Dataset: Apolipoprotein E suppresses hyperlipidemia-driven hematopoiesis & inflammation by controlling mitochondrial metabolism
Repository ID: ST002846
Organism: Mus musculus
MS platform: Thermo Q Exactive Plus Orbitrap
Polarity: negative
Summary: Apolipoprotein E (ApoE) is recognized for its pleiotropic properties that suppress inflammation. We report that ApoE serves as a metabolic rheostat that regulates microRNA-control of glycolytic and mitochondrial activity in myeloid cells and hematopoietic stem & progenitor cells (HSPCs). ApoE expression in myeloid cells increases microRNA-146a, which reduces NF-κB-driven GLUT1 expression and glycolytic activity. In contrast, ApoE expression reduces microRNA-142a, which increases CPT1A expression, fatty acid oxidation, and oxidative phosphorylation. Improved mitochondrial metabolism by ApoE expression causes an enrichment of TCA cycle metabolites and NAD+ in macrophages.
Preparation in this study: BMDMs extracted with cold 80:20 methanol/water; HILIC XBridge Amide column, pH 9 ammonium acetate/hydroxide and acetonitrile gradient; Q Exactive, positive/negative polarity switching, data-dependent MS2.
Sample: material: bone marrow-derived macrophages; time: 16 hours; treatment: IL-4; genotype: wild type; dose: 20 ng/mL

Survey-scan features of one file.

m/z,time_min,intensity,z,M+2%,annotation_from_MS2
61.988,7.48,7.4e6,-,-,
61.988,7.57,1.6e7,-,-,
117.020,7.63,4.8e6,-,-,
89.025,7.68,1.2e7,-,-,
132.868,7.71,2.6e6,-,-,
75.009,7.71,1.4e6,-,-,
94.991,7.74,1.8e6,-,-,
70.946,7.80,7.6e6,-,-,
61.988,7.82,2.1e7,1,1,
117.019,7.82,8.3e6,1,-,
132.868,7.82,3.3e6,-,-,
125.001,7.82,1.7e6,-,-,
75.009,7.82,1.7e6,1,-,
72.943,7.85,6.4e6,-,-,
134.865,7.85,3.1e6,-,-,
164.012,7.85,3.0e6,-,-,
89.025,7.91,3.6e7,-,-,
128.036,7.94,5.6e7,1,1,C5H6NO3-
159.067,7.94,1.3e7,1,-,
117.019,7.94,8.8e6,1,-,C4H5O4-
173.082,7.94,5.3e6,1,-,
132.868,7.94,3.8e6,-,-,
145.051,7.94,2.2e6,1,-,C6H9O4-
131.035,7.94,1.7e6,1,13,
218.104,7.96,1.6e7,1,-,pantothenic acid; C9H17NO5 [M-H]-
254.080,7.96,6.8e6,1,28,
130.889,7.96,5.9e6,1,37,
94.991,7.96,5.1e6,-,-,
128.892,7.96,5.0e6,1,-,
130.051,7.96,4.6e6,1,-,
115.021,7.96,3.0e6,-,-,
89.025,7.99,3.1e8,1,1,
187.042,7.99,1.1e8,1,6,
186.046,7.99,3.1e7,1,23,
125.001,7.99,2.3e7,1,32,
221.013,7.99,1.3e7,1,4,
130.087,7.99,5.3e6,-,-,C6H12NO2-
108.902,7.99,5.3e6,-,-,
162.839,7.99,4.1e6,-,-,
110.899,7.99,4.1e6,-,-,
293.034,7.99,3.9e6,-,-,
94.925,7.99,3.4e6,-,-,
162.843,7.99,2.4e6,-,-,
164.840,7.99,2.3e6,-,-,
298.990,7.99,2.0e6,-,-,
96.988,7.99,1.9e6,-,-,
307.113,7.99,1.8e6,1,-,
165.020,8.02,3.2e7,1,1,
121.030,8.02,6.9e6,1,-,
160.842,8.02,4.5e6,-,-,
80.975,8.05,4.2e6,-,-,
132.868,8.05,3.2e6,-,-,
82.972,8.05,1.6e6,-,-,
226.000,8.05,1.6e6,1,-,
194.906,8.05,1.4e6,-,-,
163.841,8.07,3.3e6,-,-,
165.838,8.07,3.2e6,-,-,
116.035,8.07,2.2e6,1,-,
133.051,8.07,1.7e6,1,-,
146.046,8.07,1.6e6,1,-,glutamic acid; C5H9NO4 [M-H]-
150.023,8.07,1.4e6,-,-,
160.062,8.10,1.6e7,1,-,
92.928,8.10,4.7e6,-,-,
130.957,8.10,3.8e6,-,-,
258.075,8.10,1.8e6,1,26,
187.038,8.13,2.5e6,1,33,
144.067,8.13,1.4e6,-,-,C6H10NO3-
132.954,8.13,1.4e6,-,-,
134.895,8.16,1.8e7,-,-,
119.035,8.16,1.3e7,1,-,
136.892,8.16,5.9e6,-,-,
197.808,8.16,5.5e6,1,44,
148.044,8.16,5.3e6,1,4,
195.811,8.16,4.3e6,-,-,
173.004,8.16,3.9e6,1,37,
208.935,8.16,3.1e6,-,-,
153.869,8.16,2.5e6,-,-,
135.895,8.16,1.9e6,-,-,
277.007,8.16,1.8e6,1,73,
155.866,8.16,1.7e6,-,-,
129.056,8.16,1.6e6,-,-,
241.031,8.16,1.4e6,1,34,
87.009,8.18,2.5e6,1,-,
75.009,8.24,2.8e6,-,-,
60.017,8.30,1.9e6,-,-,
215.033,8.35,5.6e7,1,32,
89.025,8.35,5.3e7,-,-,
155.002,8.35,4.7e6,1,-,
116.973,8.35,3.6e6,-,-,
201.026,8.38,1.3e6,1,14,
88.041,8.41,1.9e6,-,-,C3H6NO2-
60.017,8.43,2.8e6,-,-,
217.003,8.43,1.8e6,1,-,
89.025,8.46,5.3e7,-,-,
180.067,8.46,1.2e7,1,-,
269.088,8.49,4.6e6,-,-,
255.072,8.49,3.5e6,-,-,
116.072,8.52,4.6e7,1,-,C5H10NO2-
179.056,8.52,1.1e7,1,1,
75.009,8.52,8.6e6,1,-,
